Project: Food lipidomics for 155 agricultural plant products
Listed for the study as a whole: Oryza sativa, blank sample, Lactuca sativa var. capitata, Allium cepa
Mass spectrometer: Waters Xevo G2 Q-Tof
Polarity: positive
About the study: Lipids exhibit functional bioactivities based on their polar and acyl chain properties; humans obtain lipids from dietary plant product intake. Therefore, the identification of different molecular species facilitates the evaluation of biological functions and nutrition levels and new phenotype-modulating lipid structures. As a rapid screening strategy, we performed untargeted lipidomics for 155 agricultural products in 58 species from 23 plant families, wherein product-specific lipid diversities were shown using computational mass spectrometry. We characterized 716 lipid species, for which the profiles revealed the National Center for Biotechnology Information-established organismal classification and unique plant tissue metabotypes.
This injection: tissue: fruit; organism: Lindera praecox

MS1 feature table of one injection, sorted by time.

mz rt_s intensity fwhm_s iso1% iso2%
796.546 213 4.6e2 13 - -
190.960 215 7.5e2 11 - -
753.514 215 5.5e2 6 - -
169.136 215 5.3e2 24 - -
415.358 215 3.9e2 10 - -
209.083 215 3.2e2 16 - -
177.057 215 2.8e2 8 - -
772.561 216 8.7e2 10 - -
279.155 216 3.1e2 11 - -
205.198 217 1.2e3 17 - -
701.529 217 1.1e3 7 - -
717.543 217 6.9e2 9 - -
810.546 217 6.2e2 12 - -
190.955 217 4.5e2 19 - -
392.289 217 3.8e2 18 - -
791.553 217 4.8e2 10 - -
785.489 217 4.3e2 11 - -
477.418 217 2.8e2 14 - -
853.394 218 1.1e3 4 - -
729.531 220 6.8e2 12 - -
709.482 221 8.7e2 4 - -
772.520 221 5.8e2 6 - -
784.477 222 7.2e2 8 - -
566.393 222 5.1e2 15 - -
819.571 222 4.7e2 9 - -
549.493 222 3.9e2 8 - -
135.117 222 3.4e2 8 - -
203.176 224 7.1e2 22 - -
170.127 224 6.8e2 20 - -
729.492 224 4.3e2 9 - -
337.273 226 1.4e3 13 - -
1515.034 226 9.7e2 10 - -
807.588 226 7.9e2 14 - -
1465.014 228 1.2e3 13 - -
797.506 228 1.1e3 7 - -
864.575 228 7.4e2 13 - -
1493.055 231 1.3e3 19 - -
866.593 231 5.2e2 10 - -
774.558 233 1.0e3 6 - -
203.179 235 1.4e3 10 - -
